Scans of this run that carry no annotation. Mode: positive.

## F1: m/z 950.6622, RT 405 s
89.060;8
133.087;9
177.116;3
253.220;2
255.234;100
256.236;22
933.643;2
950.664;41

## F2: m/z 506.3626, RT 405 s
85.101;2
89.059;10
90.060;4
95.086;3
133.084;8
177.115;2
211.203;3
219.118;2
227.201;94
228.201;4
255.232;100
256.238;25
257.233;4
447.274;3
497.844;2
500.338;5

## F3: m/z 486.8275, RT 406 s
81.070;3
89.060;6
95.085;3
109.101;4
121.103;3
133.086;7
177.114;4
211.206;7
255.233;100
256.235;22
413.250;2
413.295;2
485.278;14

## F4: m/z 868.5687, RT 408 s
89.060;2
133.085;1
255.231;11
256.237;8
257.239;4
639.353;2
640.362;1
864.615;8
865.619;3
868.569;100

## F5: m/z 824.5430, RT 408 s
255.233;7
256.236;7
257.239;3
595.329;2
820.585;4
821.588;2
824.543;100

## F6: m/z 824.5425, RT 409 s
133.086;1
255.232;9
256.236;8
257.240;4
595.330;2
820.593;6
821.597;3
824.543;100

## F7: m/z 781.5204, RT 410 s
779.513;100
781.521;10

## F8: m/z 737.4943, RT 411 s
735.487;100
737.492;10

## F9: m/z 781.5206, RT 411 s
779.514;100
781.521;11

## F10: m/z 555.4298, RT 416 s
89.060;3
133.087;3
255.233;100
256.237;17
537.401;20
538.404;6
555.431;9

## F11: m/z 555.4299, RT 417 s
89.060;2
133.086;3
255.233;100
256.236;18
537.401;16
538.404;5
555.430;7

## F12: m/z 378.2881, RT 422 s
81.070;4
85.107;4
89.064;4
109.100;3
117.094;5
123.117;3
133.083;5
195.120;4
199.131;3
227.201;41
228.204;3
239.771;4
255.165;2
255.234;100
256.237;14
267.916;2
285.280;2
289.228;4
290.161;4
304.218;4
317.177;2
340.737;4
348.355;3
361.299;6
363.300;4

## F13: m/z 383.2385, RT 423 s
79.924;8
95.085;10
123.077;9
127.115;10
219.210;9
227.112;10
233.134;7
261.186;8
261.268;6
263.236;6
294.205;9
321.244;8
339.421;8
343.299;7
360.682;12
365.195;7
366.249;6
381.180;11
381.213;8
381.266;8
381.322;8
383.243;100

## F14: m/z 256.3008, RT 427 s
87.997;22
88.077;44
181.120;23
195.146;23
237.223;23
239.129;17
251.952;41
256.303;100

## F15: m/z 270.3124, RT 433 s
81.072;82
83.081;70
85.100;55
99.081;100
99.116;77
111.116;75
116.987;42
139.152;70
151.149;62
152.060;60
201.846;60
228.229;85
229.246;40
233.119;70
244.228;97
247.075;50
247.844;55
265.968;55

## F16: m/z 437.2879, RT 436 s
77.912;4
89.061;5
98.984;25
116.993;7
117.089;6
124.100;3
151.100;8
159.127;5
164.986;6
165.167;5
177.121;4
208.935;7
214.247;5
227.201;5
228.202;6
239.147;4
241.215;5
259.243;4
269.237;4
269.273;4
286.206;7
321.286;6
373.165;5
377.259;18
379.326;7
383.135;5
435.306;5
437.290;100

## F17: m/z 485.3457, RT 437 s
95.090;12
97.101;8
103.041;8
107.087;12
117.079;9
121.103;6
133.055;6
133.101;8
147.118;10
153.006;8
161.135;10
163.144;11
171.135;9
217.130;5
225.118;7
233.226;8
251.075;7
255.242;10
291.218;5
309.257;5
351.198;6
364.207;7
393.449;7
428.342;6
483.253;5
483.280;5
483.388;6
485.341;100

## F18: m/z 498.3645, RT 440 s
81.070;3
85.102;4
89.060;12
113.130;3
133.087;6
144.083;3
188.102;3
210.117;5
232.130;4
239.237;11
240.237;2
254.147;3
261.263;2
276.158;4
283.175;2
283.263;100
284.270;25
307.212;2
327.303;4
349.417;2
374.216;3
479.396;5
490.357;3
492.335;4
492.823;3
495.331;5
495.572;2
496.325;2

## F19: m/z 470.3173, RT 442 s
81.071;3
83.087;2
89.059;14
117.090;3
133.086;8
149.142;2
166.093;4
177.114;5
178.117;2
222.132;3
222.872;2
239.236;2
283.214;3
283.264;100
284.269;22
307.213;2
323.690;2
340.202;2
376.820;2
421.248;2
467.296;3
467.360;2
467.537;2
468.548;4
470.311;12

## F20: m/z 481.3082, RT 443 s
89.059;10
133.085;11
175.097;1
177.111;5
188.104;3
199.128;2
210.115;1
221.140;2
239.238;6
283.264;69
284.267;16
285.273;3
351.200;3
478.807;1
479.328;3
481.308;100

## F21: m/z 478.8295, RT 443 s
87.045;3
89.062;11
133.088;5
177.114;3
188.102;4
221.144;3
239.239;8
240.240;2
283.207;3
283.263;100
284.269;10
470.806;3

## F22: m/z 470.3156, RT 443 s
77.058;2
83.082;2
89.062;4
112.121;2
123.115;2
132.163;2
133.088;6
135.054;2
144.078;4
175.100;2
221.237;2
232.859;2
239.233;4
240.241;3
266.163;2
283.101;4
283.264;100
284.265;11
315.199;2
351.196;3
351.705;2
423.359;2
434.445;2
467.792;2
470.321;9

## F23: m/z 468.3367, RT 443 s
81.070;5
83.083;4
85.103;4
89.062;7
90.065;3
97.098;6
103.037;5
129.168;6
133.085;13
144.080;4
146.998;4
155.101;4
177.114;5
209.182;4
237.130;4
239.232;7
267.151;4
283.263;100
284.228;3
284.266;32
285.270;5
351.201;3
377.236;4
421.329;4
466.282;14
466.392;4
466.531;12
466.782;7

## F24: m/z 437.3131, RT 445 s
85.100;3
89.059;31
90.062;8
98.985;18
111.114;4
131.069;5
133.085;37
134.085;8
143.084;4
169.123;4
177.113;16
187.027;3
221.143;4
239.148;3
239.238;12
240.241;4
256.211;4
265.164;11
283.228;7
283.264;100
284.270;26
317.247;5
372.185;4
378.280;4
379.182;5
434.239;3
434.735;4
434.775;10

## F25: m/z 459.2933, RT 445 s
83.009;4
85.102;4
89.062;11
98.991;4
107.073;4
117.095;4
133.086;30
134.091;4
146.091;4
155.100;4
168.108;4
171.140;5
174.069;5
177.112;13
210.829;4
220.757;5
228.171;4
239.242;9
281.255;4
283.263;100
284.268;13
285.264;6
309.283;4
416.220;4
449.741;4
456.288;9
457.370;9
459.299;61

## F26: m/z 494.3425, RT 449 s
89.060;21
97.101;4
105.046;4
109.106;4
111.079;4
117.092;3
133.089;4
134.088;3
135.120;5
146.092;5
155.095;7
157.069;4
177.109;9
217.178;4
230.136;4
255.233;21
256.241;7
265.155;4
283.265;100
284.202;4
284.269;25
285.265;6
309.280;15
310.298;5
419.257;5
465.177;4
491.803;6
492.317;4

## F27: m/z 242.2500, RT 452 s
85.100;8
93.068;11
123.119;10
157.127;9
242.250;100

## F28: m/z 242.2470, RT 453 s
97.103;6
113.130;4
136.043;6
242.250;100

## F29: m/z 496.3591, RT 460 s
89.058;4
131.071;2
133.086;10
177.113;5
283.264;100
284.267;30
285.269;7
477.375;14
478.385;5
494.408;4
494.561;4

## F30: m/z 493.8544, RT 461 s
89.061;9
100.127;2
109.110;3
133.087;6
151.095;2
177.112;7
188.115;2
192.922;2
210.117;3
232.131;4
233.178;3
239.151;3
274.184;2
283.264;100
284.267;15
287.683;2
322.239;2
333.199;2
340.720;2
370.741;3
373.219;3
477.377;19
479.387;2
482.257;2
482.867;3
485.338;8
485.841;2

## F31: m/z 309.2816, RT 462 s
83.082;40
86.105;60
97.105;100
140.144;45
235.112;38
270.232;49
270.277;33
274.922;55
289.222;69

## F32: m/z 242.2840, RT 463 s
85.099;4
185.943;5
242.287;100

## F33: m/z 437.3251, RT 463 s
96.086;2
98.986;21
117.003;1
165.162;2
177.117;4
206.991;2
267.176;4
298.282;2
315.746;2
320.189;2
359.137;1
366.257;2
429.279;2
435.234;2
435.286;2
435.783;1
437.325;100

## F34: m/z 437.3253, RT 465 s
81.070;1
98.984;19
116.995;8
149.124;1
175.136;2
223.135;2
235.923;1
263.814;1
266.132;1
267.153;2
311.874;2
312.238;1
318.197;1
319.305;1
351.229;2
357.965;2
358.224;1
378.306;1
381.155;1
391.708;1
435.201;1
435.302;3
437.325;100

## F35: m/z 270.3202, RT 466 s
189.997;46
237.179;48
245.917;100

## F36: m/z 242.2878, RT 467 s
85.101;12
99.118;4
140.142;5
181.156;4
242.284;100

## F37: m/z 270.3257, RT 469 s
120.088;78
154.873;100

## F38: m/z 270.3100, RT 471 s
85.101;100
169.046;35
237.890;37
243.253;30

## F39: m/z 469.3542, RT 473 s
89.063;13
96.088;5
123.115;7
137.131;4
171.141;4
175.126;7
183.173;6
195.133;8
199.175;14
203.877;7
283.283;6
289.292;8
291.259;6
299.215;9
311.295;8
329.320;6
395.318;5
407.294;4
431.308;8
466.327;4
466.415;6
466.533;38
466.876;6
467.041;10
467.245;8
467.296;5
467.539;30
469.353;100

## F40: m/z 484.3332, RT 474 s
87.046;4
109.101;7
165.151;4
177.110;14
178.120;6
188.095;7
194.792;4
199.176;4
214.149;6
217.213;5
227.197;4
250.223;4
261.168;4
267.273;10
299.229;4
311.119;5
311.244;5
311.296;100
312.212;4
312.303;4
312.338;5
348.722;5
355.322;6
377.215;7
421.256;5
421.379;5
439.345;4
441.309;4

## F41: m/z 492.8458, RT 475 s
87.046;3
89.060;20
90.064;3
97.101;2
102.068;2
107.072;3
121.101;3
131.071;3
133.087;20
134.096;2
177.112;14
199.119;2
199.171;3
221.139;2
232.128;2
250.256;2
267.266;3
281.133;2
297.278;3
311.170;2
311.295;100
312.300;25
484.824;3

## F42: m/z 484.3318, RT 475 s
80.949;3
89.060;4
109.104;6
117.094;3
131.074;3
133.084;12
144.073;2
167.147;3
171.142;4
177.103;2
188.109;2
210.124;2
221.139;4
227.198;4
237.977;2
267.209;3
267.265;8
311.294;100
312.291;7
313.301;3
340.208;2
365.735;2
377.211;2
476.341;2
481.542;4
482.339;3

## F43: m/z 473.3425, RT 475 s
80.056;3
83.087;3
85.102;4
89.060;13
95.087;7
97.100;5
113.058;3
117.089;2
133.064;2
133.085;25
155.101;9
171.015;2
171.139;8
177.113;24
199.169;5
221.137;6
227.197;4
249.259;3
265.164;3
267.268;2
283.173;5
309.191;3
311.294;100
312.301;26
313.307;4
353.216;5
397.338;3
471.327;9

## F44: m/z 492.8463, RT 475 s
85.101;4
89.060;14
97.100;4
124.081;3
133.087;17
166.096;5
176.101;4
177.112;6
199.164;2
219.118;4
221.142;4
227.199;7
232.123;3
245.139;2
263.157;2
267.267;7
311.295;100
312.299;16
313.302;3
335.123;2
377.209;2
415.252;2
484.327;4

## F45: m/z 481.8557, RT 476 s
81.073;5
83.083;2
89.061;19
97.102;3
102.071;3
108.090;4
109.099;3
117.093;3
133.088;18
151.091;2
171.139;5
177.116;5
183.180;4
217.106;3
224.170;3
239.142;5
267.203;3
267.268;8
298.183;3
303.318;3
311.295;100
312.301;7
313.299;5
443.370;4
463.400;7
464.406;7
480.266;4
480.304;3

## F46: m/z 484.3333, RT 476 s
81.073;4
85.100;4
89.061;8
90.064;5
123.121;2
133.088;7
135.090;3
135.962;3
144.074;4
166.090;6
173.156;4
177.117;4
188.107;3
267.274;5
270.069;3
297.159;3
311.297;100
312.296;20
313.304;5
340.201;3
351.202;5
352.693;3
374.200;3
429.016;3
464.406;6
481.318;4
481.355;3
482.357;6

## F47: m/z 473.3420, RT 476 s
85.102;5
87.045;3
89.061;23
107.072;3
117.094;3
123.118;2
124.077;5
125.139;2
133.085;20
137.135;3
146.095;2
171.137;5
175.135;2
177.113;12
199.120;3
221.139;3
227.200;3
228.202;4
265.165;3
267.271;3
284.178;2
311.296;100
312.297;22
371.228;3
419.235;2
471.324;3

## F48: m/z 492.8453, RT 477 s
80.054;3
81.088;4
87.045;3
89.061;12
95.089;3
107.073;3
123.118;4
131.072;4
133.087;15
144.076;6
178.115;4
199.137;3
210.120;3
227.190;3
254.156;3
264.959;4
267.258;5
268.270;5
283.266;5
284.268;4
291.852;4
293.364;4
298.286;6
311.296;100
312.300;14
399.367;3
459.288;3
484.330;4

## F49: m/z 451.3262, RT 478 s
89.061;19
95.084;9
97.101;5
103.037;4
133.088;51
146.090;5
155.107;5
165.159;4
171.134;10
177.111;38
183.176;7
199.126;5
205.093;4
221.136;6
227.194;5
228.205;6
238.994;4
247.243;4
258.843;4
265.169;4
267.266;5
311.211;4
311.254;4
311.297;100
312.178;4
312.300;21
353.153;4
360.734;4

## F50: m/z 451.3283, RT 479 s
87.049;5
89.061;19
90.065;5
95.086;5
111.118;4
124.084;6
133.086;35
155.101;11
171.140;14
175.104;4
177.113;10
183.178;12
221.136;6
227.207;5
267.270;8
268.283;5
282.127;4
311.218;5
311.295;100
312.300;14
318.204;4
318.690;5
328.973;5
331.753;6
391.257;5
413.277;4
415.254;5
448.795;4

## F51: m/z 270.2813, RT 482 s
85.103;26
230.133;5
270.282;100

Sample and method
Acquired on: maXis
Study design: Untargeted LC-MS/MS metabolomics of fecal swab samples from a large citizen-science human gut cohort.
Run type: blank
Dataset: AmericanGut3K dataset
